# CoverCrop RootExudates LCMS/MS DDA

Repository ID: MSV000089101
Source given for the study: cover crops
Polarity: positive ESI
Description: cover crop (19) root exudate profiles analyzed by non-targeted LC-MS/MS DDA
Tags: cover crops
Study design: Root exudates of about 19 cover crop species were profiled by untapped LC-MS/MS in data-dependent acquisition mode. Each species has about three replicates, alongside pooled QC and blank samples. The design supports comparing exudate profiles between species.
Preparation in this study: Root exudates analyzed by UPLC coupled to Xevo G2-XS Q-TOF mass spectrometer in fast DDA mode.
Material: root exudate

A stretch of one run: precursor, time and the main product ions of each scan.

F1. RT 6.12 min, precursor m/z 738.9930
- 194.0519 620
- 259.1372 404
- 346.9765 657
- 437.2266 733
- 439.3170 645
- 442.1306 518
- 498.1360 392
- 511.2260 518
- 524.3643 556
- 557.8084 999
- 579.1924 442
- 589.3969 543
- 591.3750 417
- 597.1561 430
- 620.0653 518
- 622.3273 404
- 646.8594 379
- 648.3772 430
- 656.7459 379
- 683.7940 480
- 692.1389 569
- 695.3830 392
- 695.6785 620
- 708.2944 455
- 712.9056 392
- 716.4275 417
- 722.2421 455
- 731.5364 683

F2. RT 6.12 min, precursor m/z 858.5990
- 112.1208 12
- 346.2038 9
- 417.1941 9
- 442.0731 14
- 463.1890 9
- 500.4390 10
- 529.3073 8
- 550.3450 8
- 570.2161 9
- 601.7513 8
- 608.1008 7
- 660.4774 7
- 662.2949 11
- 675.7039 7
- 677.8731 28
- 687.9489 7
- 700.9615 8
- 711.4655 7
- 716.7264 12
- 721.3608 8
- 726.3886 10
- 755.9395 8
- 757.2216 7
- 763.1614 16
- 794.9016 10
- 818.4023 12
- 849.6022 8
- 858.5970 999

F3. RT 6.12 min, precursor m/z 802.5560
- 199.1130 15
- 219.1414 19
- 274.1006 17
- 314.1355 20
- 343.1083 10
- 352.2303 11
- 368.1032 15
- 394.1566 10
- 427.0569 16
- 449.2055 14
- 468.2214 15
- 479.2708 13
- 516.2139 12
- 520.2607 14
- 522.2344 10
- 531.1596 10
- 586.8746 11
- 615.4521 14
- 664.7491 11
- 699.3072 13
- 705.6606 10
- 728.3002 20
- 766.3812 13
- 773.1962 14
- 782.4897 11
- 785.4524 12
- 794.5557 20
- 802.5612 999

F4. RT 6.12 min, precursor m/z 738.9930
- 251.0127 470
- 257.1086 300
- 319.1111 300
- 348.8593 449
- 351.1539 330
- 380.2204 310
- 425.2716 350
- 450.1393 660
- 483.1785 419
- 519.1931 300
- 529.2036 809
- 537.2902 320
- 563.3887 390
- 578.3311 300
- 588.2197 290
- 598.3394 310
- 618.4539 999
- 633.7435 340
- 635.1241 330
- 643.3650 320
- 663.2018 300
- 682.4927 470
- 689.4658 330
- 704.4816 392
- 721.5795 350
- 728.3052 320
- 731.3961 500

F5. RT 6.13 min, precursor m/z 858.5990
- 427.2951 8
- 491.1953 7
- 535.1121 10
- 568.1676 9
- 577.7426 9
- 584.3584 7
- 590.1219 11
- 598.0265 9
- 608.0583 7
- 608.9138 8
- 621.4725 8
- 632.7146 17
- 639.3034 12
- 661.0619 7
- 673.3035 11
- 728.3104 14
- 746.5627 10
- 753.0638 9
- 780.5824 7
- 798.3133 9
- 801.8344 8
- 840.5003 8
- 854.7322 23
- 858.5965 999

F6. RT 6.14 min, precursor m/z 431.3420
- 100.1199 574
- 114.0893 653
- 149.1075 306
- 154.1286 821
- 156.0892 435
- 157.1374 653
- 166.1237 346
- 185.1430 355
- 201.0975 306
- 208.2184 467
- 213.2066 999
- 219.0636 459
- 228.0966 312
- 228.1043 610
- 228.1126 515
- 228.1724 314
- 244.1427 427
- 276.7242 427
- 293.2218 644
- 300.2025 459
- 319.0848 306
- 334.2246 379
- 339.1161 379
- 350.2410 534
- 359.1867 379
- 368.2919 338
- 369.2076 403
- 415.2578 306

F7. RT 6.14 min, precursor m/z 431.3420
- 81.0774 348
- 98.1062 206
- 114.0924 897
- 116.0701 228
- 146.0301 234
- 148.1260 440
- 183.1587 234
- 187.1198 240
- 196.1708 223
- 201.1313 257
- 210.1435 217
- 211.1831 274
- 223.1240 320
- 230.1630 417
- 234.0641 371
- 256.9862 240
- 290.1853 217
- 293.2100 999
- 307.2320 332
- 332.2300 699
- 350.2318 564
- 350.2489 421
- 352.1799 280
- 379.4196 228
- 381.2702 223
- 391.1639 423
- 414.2262 383
- 414.3359 225

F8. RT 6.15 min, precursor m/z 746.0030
- 231.1849 6
- 278.0998 5
- 489.2812 7
- 516.2667 6
- 728.2794 16
- 746.0118 999

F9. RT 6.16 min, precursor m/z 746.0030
- 229.1196 6
- 288.0600 5
- 315.2080 8
- 433.2949 5
- 454.3389 10
- 495.7145 7
- 498.7005 5
- 516.7758 5
- 520.3369 5
- 602.9275 7
- 653.9207 5
- 659.6065 6
- 683.2218 5
- 723.9803 8
- 724.9889 6
- 729.4287 5
- 737.9685 5
- 738.4497 8
- 738.5587 9
- 738.8039 8
- 744.4445 6
- 746.0103 999

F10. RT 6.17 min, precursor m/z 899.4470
- 842.3942 519
- 843.1089 999
- 848.1036 417
- 860.3696 711
- 864.8641 666
- 866.4183 497
- 867.6454 355
- 871.6151 372
- 874.6562 587
- 875.3851 643
- 883.1378 812
- 885.8683 350
- 888.1304 412
- 890.8936 842
- 891.3779 361
- 892.3862 513
- 892.4157 640
- 893.5233 406
- 895.1332 869
- 895.3940 807
- 895.6323 423

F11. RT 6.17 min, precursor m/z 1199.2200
- 175.0794 100
- 647.2166 118
- 983.1091 114
- 995.8203 184
- 1035.6030 122
- 1045.4429 107
- 1098.8025 118
- 1127.7963 111
- 1128.1580 122
- 1150.1757 114
- 1156.4637 140
- 1163.1604 122
- 1167.1202 114
- 1170.6504 107
- 1178.5078 158
- 1186.5242 240
- 1186.8309 114
- 1187.2140 155
- 1187.5333 194
- 1190.5101 155
- 1192.8705 306
- 1193.0143 125
- 1193.1990 999
- 1193.5109 430
- 1193.5615 225
- 1193.8480 744
- 1194.1630 262
- 1194.3862 103

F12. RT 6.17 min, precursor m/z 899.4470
- 72.0790 295
- 86.0979 327
- 120.0804 345
- 301.1538 241
- 411.1693 581
- 808.3380 554
- 820.3592 259
- 822.3612 350
- 827.4594 281
- 839.0970 250
- 861.4680 568
- 864.6346 359
- 866.5969 395
- 867.1061 259
- 872.8591 363
- 875.1262 540
- 877.6374 245
- 878.4742 277
- 883.6628 245
- 886.1411 999
- 887.6860 272
- 888.1658 313
- 890.3834 332
- 892.3878 304
- 895.3903 322
- 895.6451 356
- 896.1229 263
- 899.4440 350

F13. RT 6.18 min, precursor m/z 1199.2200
- 532.2831 142
- 596.1909 142
- 640.2661 117
- 661.4416 226
- 865.3694 130
- 958.9951 167
- 1042.9835 138
- 1060.1127 188
- 1099.3677 171
- 1163.4797 134
- 1164.4260 138
- 1181.7467 150
- 1184.5487 146
- 1187.5043 188
- 1189.8861 180
- 1190.2047 163
- 1191.1365 255
- 1192.8590 150
- 1193.1862 435
- 1193.2434 192
- 1193.5089 217
- 1193.8527 476
- 1194.1584 137
- 1194.2178 484
- 1194.5631 125
- 1194.8652 142
- 1195.3501 226
- 1199.2360 999

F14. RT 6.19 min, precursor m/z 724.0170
- 219.1211 199
- 438.3500 157
- 510.8846 188
- 520.3663 394
- 538.4084 551
- 553.3013 146
- 594.9413 184
- 601.4808 225
- 602.4523 146
- 635.0325 142
- 642.4878 157
- 642.9867 146
- 651.4882 394
- 651.9934 225
- 658.0176 225
- 658.4787 416
- 658.9799 146
- 659.0052 437
- 673.0415 184
- 692.7676 225
- 706.5717 146
- 715.0310 994
- 715.5091 344
- 715.5346 999
- 716.0145 180
- 716.0385 363
- 716.5131 351
- 716.5294 141

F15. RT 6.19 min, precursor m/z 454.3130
- 83.0471 156
- 96.0846 160
- 100.1156 294
- 107.1042 192
- 114.0931 999
- 182.1549 167
- 185.1556 294
- 205.0644 209
- 212.1787 209
- 215.1104 227
- 221.0366 270
- 221.1678 163
- 226.2055 180
- 228.1652 160
- 247.9965 156
- 289.8119 241
- 298.2362 241
- 323.2460 202
- 334.2995 348
- 343.1613 167
- 351.0305 238
- 368.0996 163
- 393.2268 185
- 395.2099 163
- 418.3415 156
- 437.1181 213
- 439.3618 234
- 440.3516 185

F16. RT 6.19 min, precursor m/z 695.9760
- 147.0948 18
- 251.0652 26
- 269.1484 20
- 323.1549 20
- 366.0319 16
- 427.3615 16
- 463.2123 24
- 465.5451 19
- 480.4651 16
- 492.8503 22
- 532.2712 25
- 537.0862 17
- 571.6160 17
- 605.3099 17
- 621.3571 18
- 624.5071 34
- 637.0351 25
- 647.4375 19
- 648.2404 16
- 648.4958 26
- 652.2109 19
- 664.2013 16
- 674.0206 16
- 674.5153 23
- 674.9993 19
- 681.3410 18
- 682.9430 18
- 695.9856 999

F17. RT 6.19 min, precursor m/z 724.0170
- 89.0725 372
- 221.1472 145
- 228.1642 196
- 341.2457 190
- 351.1892 182
- 355.2365 162
- 358.2724 134
- 363.2946 142
- 379.4153 148
- 393.2911 193
- 431.7140 258
- 594.9436 312
- 595.4641 176
- 642.3708 139
- 651.4925 388
- 652.0073 417
- 658.4728 278
- 658.5044 167
- 658.9784 165
- 705.4972 165
- 706.8552 182
- 715.0087 351
- 715.0317 999
- 715.5150 609
- 715.5412 705
- 716.0324 184
- 716.7716 142
- 719.8531 150

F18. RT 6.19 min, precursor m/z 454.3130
- 51.0052 256
- 114.0920 999
- 138.1278 169
- 139.0084 149
- 145.1094 149
- 157.0468 216
- 195.1095 164
- 213.1978 183
- 215.0887 179
- 228.1659 143
- 241.1887 179
- 254.2389 153
- 265.1147 319
- 268.7124 189
- 271.0726 239
- 273.1879 149
- 276.7322 224
- 289.1544 279
- 309.2586 160
- 313.2747 153
- 322.2511 285
- 323.2407 262
- 354.3019 242
- 356.1575 146
- 361.2932 149
- 379.1146 179
- 425.2584 159
- 436.3235 196

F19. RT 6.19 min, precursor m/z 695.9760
- 158.1200 14
- 191.1023 21
- 237.1254 15
- 244.1717 22
- 327.1661 20
- 434.0875 20
- 444.3281 15
- 453.2846 16
- 479.6893 19
- 524.3663 21
- 539.2464 17
- 601.1402 16
- 624.3508 42
- 626.4076 45
- 629.2645 26
- 632.9492 18
- 637.4075 34
- 660.3864 18
- 662.8282 39
- 668.7421 21
- 672.9175 16
- 673.9999 21
- 678.4884 18
- 687.0222 15
- 687.5178 41
- 687.9792 19
- 693.4883 24
- 695.9841 999

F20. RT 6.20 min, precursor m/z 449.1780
- 100.1137 21
- 112.0818 32
- 114.0942 190
- 173.1010 25
- 196.1728 56
- 209.1611 40
- 213.2016 36
- 214.0895 20
- 230.0238 24
- 265.1073 32
- 268.2152 32
- 268.2343 80
- 268.7235 22
- 275.1719 31
- 281.1554 24
- 323.2580 24
- 324.7571 20
- 326.2860 66
- 368.1886 22
- 380.1935 26
- 408.0724 25
- 419.2040 999
- 420.2073 149
- 432.2440 20
- 432.3183 20
- 439.3788 25
- 440.3741 24
- 442.2148 42

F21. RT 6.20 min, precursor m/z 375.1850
- 69.0331 39
- 109.0137 47
- 114.0892 41
- 116.1039 39
- 129.0261 48
- 147.0796 54
- 184.1652 42
- 187.0858 40
- 197.0416 45
- 197.0719 55
- 204.1014 43
- 210.1522 47
- 223.1438 59
- 227.1503 61
- 227.1908 57
- 231.2346 60
- 247.1530 50
- 252.1573 44
- 269.1609 44
- 277.1865 58
- 290.1920 57
- 294.1867 999
- 294.2319 47
- 331.1765 47
- 357.2085 54
- 358.2531 41
- 361.2439 433
- 375.1850 114

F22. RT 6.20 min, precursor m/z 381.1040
- 91.0584 336
- 111.0439 284
- 112.1119 577
- 114.0944 275
- 131.0921 478
- 141.0403 327
- 144.1113 439
- 145.1057 318
- 147.1169 362
- 173.1386 478
- 194.1553 379
- 207.1093 422
- 210.1264 413
- 227.1345 689
- 239.1024 439
- 265.1434 362
- 266.0855 439
- 299.1768 999
- 300.1728 318
- 317.2248 387
- 318.2171 430
- 321.1371 293
- 341.1656 353
- 345.1963 275
- 363.1888 318
- 364.1690 379
- 364.1877 585
- 364.2390 284

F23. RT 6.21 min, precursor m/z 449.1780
- 100.1146 23
- 101.9582 19
- 114.0915 82
- 114.1025 25
- 155.1325 19
- 155.1378 42
- 156.0376 25
- 185.0446 30
- 185.0523 26
- 196.1711 22
- 209.1606 17
- 209.1717 17
- 214.0892 18
- 215.0880 16
- 220.1879 52
- 268.2186 25
- 268.7089 18
- 269.1904 17
- 293.2318 17
- 317.1764 19
- 340.2644 18
- 344.3289 29
- 348.1546 21
- 418.1959 17
- 419.2051 999
- 420.2081 203
- 439.3587 16
- 440.3697 22

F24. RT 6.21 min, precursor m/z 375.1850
- 72.0834 32
- 81.0800 35
- 91.0692 34
- 100.9985 29
- 114.0930 205
- 129.0170 37
- 153.1016 58
- 157.0138 48
- 159.0827 36
- 181.0719 47
- 185.0992 51
- 197.0425 88
- 201.1302 52
- 207.1064 51
- 211.0603 29
- 226.1702 115
- 243.1801 29
- 263.0650 39
- 263.1215 35
- 277.1885 39
- 293.2370 77
- 294.1559 29
- 294.1851 999
- 303.0873 29
- 316.2453 42
- 339.2710 49
- 341.2593 41
- 361.2459 428

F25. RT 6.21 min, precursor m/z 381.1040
- 91.0546 506
- 109.0341 580
- 112.1125 814
- 113.1047 814
- 116.0934 506
- 138.0231 567
- 138.1017 530
- 153.1008 493
- 155.0940 469
- 189.1279 555
- 194.0607 456
- 196.1689 444
- 196.1822 518
- 217.0959 678
- 220.1771 753
- 249.1156 444
- 249.1639 493
- 275.1664 481
- 281.1121 604
- 293.1505 678
- 299.1461 740
- 307.1616 728
- 310.2619 530
- 323.1877 580
- 341.1621 999
- 350.1071 493
- 363.2267 592
- 364.2857 493

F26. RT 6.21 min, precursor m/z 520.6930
- 97.0685 221
- 114.0928 999
- 114.0992 239
- 181.1204 271
- 193.0572 180
- 209.1628 168
- 228.1610 283
- 246.1876 176
- 263.0695 217
- 275.1617 172
- 309.2689 205
- 323.2379 209
- 324.2711 267
- 324.7554 258
- 341.2402 349
- 375.2204 197
- 389.8166 365
- 396.7204 365
- 398.3328 209
- 424.3384 258
- 435.3422 197
- 436.3261 185
- 437.8340 180
- 439.3600 242
- 467.3527 312
- 494.3874 180
- 506.7316 238
- 510.3939 254

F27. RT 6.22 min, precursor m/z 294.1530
- 81.0753 58
- 131.0374 55
- 151.1111 48
- 159.1207 73
- 167.0874 50
- 192.1050 61
- 194.0897 62
- 194.1033 90
- 195.1047 999
- 195.1146 203
- 196.1059 120
- 196.1221 87
- 208.1180 181
- 209.1225 44
- 210.0999 147
- 213.1280 154
- 249.1513 239
- 251.1638 49
- 252.1708 52
- 261.1451 52
- 261.1607 75
- 264.1752 497
- 264.1860 319
- 265.1886 61
- 276.1761 256
- 277.1857 47
- 279.1640 152
- 280.1714 50

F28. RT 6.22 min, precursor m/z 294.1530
- 93.0723 91
- 95.0909 111
- 97.0697 119
- 102.0543 154
- 121.1000 111
- 124.0861 104
- 149.0211 91
- 161.0703 120
- 166.0860 113
- 194.0978 183
- 195.1051 999
- 196.1170 195
- 208.1116 91
- 209.1325 251
- 210.1373 115
- 211.1111 122
- 213.1231 102
- 225.0862 93
- 226.1728 95
- 249.1455 101
- 249.1550 293
- 251.1671 206
- 261.1544 227
- 264.1705 369
- 264.1836 695
- 265.1769 115
- 276.1701 100
- 276.1796 351

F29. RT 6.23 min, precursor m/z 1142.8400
- 219.8568 44
- 370.2278 44
- 654.2537 77
- 772.7186 44
- 799.2949 54
- 883.3692 125
- 896.4454 74
- 897.0192 47
- 917.4562 46
- 941.4729 57
- 959.2198 60
- 961.3710 107
- 966.3948 80
- 975.3444 49
- 1012.8522 73
- 1016.0293 76
- 1019.9026 39
- 1068.2903 137
- 1069.5105 54
- 1075.7355 91
- 1091.7225 43
- 1103.6587 38
- 1118.3424 38
- 1126.6422 44
- 1126.8285 50
- 1135.2769 90
- 1137.3107 38
- 1142.8448 999

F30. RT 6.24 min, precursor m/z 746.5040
- 87.0479 8
- 177.1119 7
- 335.2988 11
- 388.2117 8
- 480.3198 9
- 494.1711 11
- 499.2858 13
- 517.3655 7
- 535.2081 8
- 538.7072 7
- 565.5752 7
- 587.6995 10
- 602.8841 10
- 603.5430 7
- 610.8659 7
- 638.3417 8
- 649.4937 18
- 650.5897 9
- 680.0029 9
- 692.4646 7
- 697.9684 8
- 700.4214 10
- 705.2806 23
- 719.7604 8
- 730.2890 7
- 738.5575 9
- 741.8308 20
- 746.5116 999

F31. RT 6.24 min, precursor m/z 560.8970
- 100.1106 292
- 114.0897 417
- 170.1597 323
- 184.1675 633
- 196.1781 392
- 210.1477 999
- 213.1968 322
- 229.1339 316
- 296.2492 305
- 298.2524 490
- 322.2574 242
- 324.7479 354
- 337.2299 354
- 339.2753 248
- 360.2935 316
- 367.1756 292
- 416.8537 298
- 425.3366 360
- 431.8331 310
- 432.3494 273
- 454.3489 292
- 478.1852 316
- 485.3756 316
- 486.3566 242
- 488.8706 354
- 530.7585 242
- 544.3572 315
- 560.8966 341

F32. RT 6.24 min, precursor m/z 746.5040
- 183.0624 7
- 255.1593 7
- 268.1236 10
- 314.1847 6
- 357.2607 8
- 375.1456 9
- 395.2110 6
- 430.2478 9
- 452.6858 11
- 468.0316 6
- 469.8376 6
- 477.1580 17
- 480.1403 8
- 514.0853 7
- 538.8782 7
- 552.3223 7
- 556.0691 12
- 561.4004 7
- 568.4683 19
- 579.8571 8
- 615.8531 8
- 625.3636 9
- 630.4523 8
- 644.2075 7
- 678.6097 7
- 681.9519 9
- 738.8922 9
- 746.5138 999

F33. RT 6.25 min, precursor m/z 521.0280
- 114.0909 999
- 115.0945 136
- 155.1354 188
- 196.1743 320
- 209.1704 175
- 210.1544 444
- 213.1924 118
- 214.2034 145
- 228.1656 249
- 235.1437 105
- 266.2453 111
- 267.7387 122
- 268.2137 336
- 279.2134 105
- 292.9014 140
- 309.2585 129
- 329.9272 153
- 331.2851 142
- 342.2532 182
- 353.9435 122
- 361.1704 126
- 398.7950 128
- 409.8352 114
- 425.8335 213
- 438.3471 171
- 444.6748 130
- 486.2452 118
- 491.3948 169

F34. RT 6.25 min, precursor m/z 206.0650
- 83.0619 17
- 93.0404 15
- 119.0513 13
- 121.0334 167
- 124.9708 13
- 124.9964 14
- 129.0640 21
- 133.1049 32
- 149.0235 183
- 151.0501 17
- 153.0714 25
- 164.0639 61
- 165.0583 19
- 165.0699 81
- 166.0632 43
- 177.0727 26
- 178.0735 30
- 178.0817 42
- 179.0874 119
- 180.0825 38
- 189.0655 26
- 189.0741 19
- 189.1207 31
- 190.0758 99
- 191.0751 999
- 192.0827 248
- 193.0903 35
- 204.0828 564

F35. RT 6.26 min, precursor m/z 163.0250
- 77.0347 256
- 80.0653 573
- 93.0778 512
- 95.0720 329
- 103.0551 219
- 105.0283 305
- 105.0562 244
- 113.0366 999
- 114.0494 439
- 117.0680 244
- 122.0569 244
- 123.0055 219
- 128.0651 305
- 129.0636 231
- 130.0813 244
- 132.0891 353
- 135.0437 219
- 137.0372 962
- 137.0457 488
- 138.0272 215
- 138.0315 465
- 161.0395 219
- 161.0516 280

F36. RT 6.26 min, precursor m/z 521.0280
- 114.0920 999
- 119.0953 184
- 196.1705 365
- 197.1828 163
- 209.1727 174
- 210.1491 487
- 228.1741 312
- 251.7222 160
- 275.2148 160
- 276.7303 193
- 322.2486 198
- 324.7580 279
- 324.7706 326
- 325.2564 201
- 326.2731 327
- 331.2585 166
- 333.2888 184
- 333.7627 170
- 341.2470 308
- 352.7890 193
- 352.8048 193
- 361.8331 198
- 397.3182 278
- 398.3436 204
- 417.8375 227
- 423.9984 312
- 454.3244 230
- 474.3873 178

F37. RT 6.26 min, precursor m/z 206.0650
- 91.0555 38
- 104.0421 26
- 105.0730 74
- 115.0552 30
- 119.0525 29
- 121.0291 123
- 123.0668 35
- 125.8788 53
- 131.0859 34
- 148.0872 43
- 149.0261 336
- 163.0575 63
- 163.1114 34
- 164.0665 66
- 165.0664 91
- 165.0748 67
- 166.0690 48
- 175.0582 27
- 178.0661 30
- 178.0794 137
- 189.0642 36
- 189.0975 28
- 190.0620 50
- 190.0752 33
- 191.0737 999
- 191.0827 349
- 192.0836 225
- 204.0836 919

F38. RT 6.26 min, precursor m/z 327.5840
- 105.0723 189
- 108.0785 287
- 109.1048 292
- 143.0499 400
- 149.0259 420
- 158.1269 246
- 169.0657 215
- 170.1592 164
- 181.1040 256
- 190.1150 220
- 195.1140 179
- 209.0919 323
- 212.1142 200
- 221.1402 256
- 239.1077 164
- 239.1528 408
- 241.0842 999
- 241.1018 307
- 242.0905 323
- 263.1430 205
- 265.1611 963
- 266.1709 379
- 267.1678 277
- 268.1364 256
- 268.1492 205
- 283.1743 323
- 301.1833 241
- 311.2307 262

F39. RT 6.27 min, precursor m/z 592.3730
- 130.0593 412
- 135.1201 475
- 149.8903 450
- 210.1506 799
- 227.1788 562
- 243.1693 387
- 266.2126 412
- 276.7380 549
- 298.2365 437
- 341.2442 812
- 369.0548 712
- 377.2186 837
- 384.6919 400
- 392.2272 462
- 393.2828 824
- 418.8571 450
- 432.8307 400
- 434.3280 462
- 448.0303 387
- 450.2722 649
- 453.1793 574
- 464.3397 387
- 480.8284 912
- 493.3600 999
- 496.1820 400
- 517.2803 437
- 540.2645 662
- 575.2628 712

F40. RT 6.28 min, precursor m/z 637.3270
- 207.0479 13
- 210.1495 12
- 308.1597 19
- 317.1483 15
- 325.1430 13
- 343.0792 12
- 360.0827 16
- 364.0910 15
- 379.1039 12
- 419.3296 16
- 429.3203 15
- 456.1509 12
- 461.2346 18
- 483.4263 12
- 533.8776 43
- 534.6611 19
- 579.3168 19
- 589.0455 13
- 592.1914 19
- 599.2744 21
- 615.7576 15
- 619.3693 21
- 620.8605 15
- 628.4806 22
- 628.7514 19
- 629.9774 14
- 632.6292 15
- 637.3336 999

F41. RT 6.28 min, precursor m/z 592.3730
- 126.0518 428
- 203.1090 999
- 210.1525 791
- 211.0750 480
- 333.1539 908
- 341.2451 480
- 350.2241 481
- 378.3232 960
- 379.0315 584
- 385.1516 506
- 387.1914 649
- 410.2461 506
- 426.3174 454
- 435.3047 389
- 477.8658 441
- 500.7368 506
- 500.8378 506
- 503.3547 467
- 506.8308 752
- 507.1943 428
- 540.7444 454
- 542.3997 584
- 551.3562 545
- 553.2212 506
- 557.3021 532
- 570.8730 467
- 575.3880 778
- 583.4269 415

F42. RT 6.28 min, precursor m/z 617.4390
- 114.0902 748
- 180.1153 229
- 228.1624 456
- 228.1726 254
- 355.2250 386
- 399.1903 251
- 407.1786 999
- 422.0706 235
- 431.8229 322
- 432.3380 246
- 445.3376 289
- 453.8481 442
- 454.3351 351
- 460.1621 229
- 487.1997 349
- 494.8971 251
- 501.3692 427
- 502.2479 256
- 544.9020 262
- 545.4108 244
- 552.4169 235
- 583.4523 448
- 599.2057 280
- 608.4585 622
- 608.9556 644
- 609.4617 578

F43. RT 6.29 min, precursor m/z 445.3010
- 55.0490 518
- 100.1216 556
- 114.0912 603
- 123.1186 415
- 148.0947 631
- 165.0691 358
- 199.1238 377
- 209.1701 405
- 210.1504 434
- 210.1639 368
- 215.1542 349
- 216.0933 358
- 220.1997 603
- 221.1319 490
- 226.1937 452
- 257.1146 481
- 266.1424 368
- 266.2125 528
- 274.7088 377
- 315.1588 396
- 329.1790 368
- 331.2605 612
- 340.2661 556
- 346.0687 349
- 364.2226 452
- 366.7814 943
- 382.3244 349
- 439.3744 999

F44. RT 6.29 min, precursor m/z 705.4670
- 102.0616 21
- 130.0949 11
- 132.0789 19
- 276.1400 13
- 322.1963 11
- 343.1919 19
- 367.1632 10
- 370.2321 10
- 391.2693 17
- 449.2007 12
- 482.1983 13
- 493.3697 11
- 496.9496 15
- 538.9316 11
- 549.2828 12
- 583.7501 11
- 594.2808 12
- 598.1910 18
- 599.4496 13
- 634.3204 14
- 645.2662 11
- 653.3389 13
- 669.3358 14
- 679.8300 12
- 680.3638 13
- 682.8208 19
- 696.5054 11
- 705.4774 999

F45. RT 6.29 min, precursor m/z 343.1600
- 84.0781 273
- 91.0564 472
- 128.1384 300
- 133.1042 245
- 137.0175 245
- 156.1453 227
- 157.0886 227
- 159.0108 254
- 159.0224 699
- 159.0822 300
- 159.1220 282
- 161.1318 354
- 173.1353 309
- 174.0607 263
- 175.0743 336
- 180.0990 945
- 208.1383 254
- 226.1069 282
- 230.1189 245
- 240.1477 300
- 242.2027 381
- 257.1618 999
- 261.1679 300
- 262.1804 372
- 265.1770 472
- 280.1669 572
- 299.2118 245
- 325.1987 273

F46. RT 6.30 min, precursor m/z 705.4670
- 165.0688 19
- 203.1539 18
- 213.1520 17
- 283.0637 19
- 309.1334 19
- 369.3020 26
- 374.0487 23
- 375.2241 28
- 378.2513 23
- 394.1913 21
- 437.2015 17
- 463.2532 31
- 469.0912 17
- 483.1937 17
- 501.3294 19
- 589.3484 22
- 615.3721 18
- 636.4188 19
- 645.9445 25
- 656.9317 26
- 670.7830 29
- 684.7842 18
- 687.7993 24
- 688.3694 26
- 691.3476 17
- 697.4990 19
- 701.2228 36
- 705.4755 999

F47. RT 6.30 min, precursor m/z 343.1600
- 97.0644 400
- 103.0527 693
- 112.9957 493
- 133.1035 360
- 135.0421 400
- 159.0121 346
- 159.0248 373
- 166.1030 373
- 168.0384 480
- 179.1196 386
- 213.1001 772
- 221.0369 480
- 224.1470 666
- 227.1075 626
- 228.0777 480
- 231.1509 853
- 232.1266 426
- 238.1734 360
- 242.1569 373
- 249.1265 360
- 280.1747 439
- 282.1875 519
- 283.1699 480
- 283.2362 839
- 284.0912 999
- 325.2031 400
- 326.1799 519
- 329.2014 972

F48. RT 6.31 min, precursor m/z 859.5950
- 133.0867 16
- 177.1174 27
- 301.1628 16
- 399.1844 17
- 439.1111 20
- 453.0454 20
- 471.1525 21
- 517.0636 13
- 533.2917 14
- 573.9860 22
- 585.0800 19
- 623.3810 19
- 645.9915 17
- 727.3861 13
- 732.8762 15
- 777.2650 30
- 792.3762 19
- 794.4756 24
- 800.5128 13
- 823.7032 13
- 841.9663 17
- 843.3300 12
- 859.5991 999

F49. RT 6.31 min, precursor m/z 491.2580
- 114.0907 874
- 138.1387 401
- 182.1565 357
- 207.0767 508
- 212.1627 428
- 214.1442 383
- 221.1455 999
- 225.1599 455
- 251.0906 392
- 263.0844 348
- 265.0963 348
- 265.1143 383
- 295.1320 517
- 295.1765 473
- 317.1844 455
- 324.7618 945
- 332.2492 375
- 341.2571 571
- 349.1982 357
- 353.1747 366
- 363.1980 500
- 427.2187 616
- 431.1370 401
- 433.1831 562
- 433.2694 580
- 448.1765 357
- 473.2642 481
- 474.2554 401

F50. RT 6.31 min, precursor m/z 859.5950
- 396.0251 19
- 428.2672 19
- 462.7735 12
- 474.1782 16
- 485.2443 15
- 509.8883 12
- 549.6549 17
- 609.2407 12
- 633.8235 14
- 655.5671 13
- 682.7066 31
- 683.7632 14
- 695.7405 11
- 701.8904 14
- 702.8203 17
- 708.3322 12
- 711.5212 19
- 712.8559 14
- 718.4517 13
- 724.4708 11
- 750.7540 12
- 752.5366 12
- 779.9152 17
- 802.4463 15
- 829.4838 15
- 831.6335 17
- 851.9484 19
- 859.5981 999

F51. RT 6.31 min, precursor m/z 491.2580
- 114.0902 999
- 122.0966 216
- 134.0991 339
- 135.0834 263
- 159.1287 415
- 182.1693 234
- 206.1155 298
- 210.1685 251
- 213.1266 222
- 228.1706 321
- 229.0620 228
- 252.1360 240
- 265.1125 958
- 270.1432 275
- 285.2220 269
- 319.1978 275
- 335.2838 240
- 349.1619 269
- 373.1428 234
- 419.2689 333
- 433.1569 228
- 445.8481 246
- 448.2227 357
- 451.2990 543
- 457.4041 333
- 474.2852 263
- 474.3249 386
- 474.5077 234
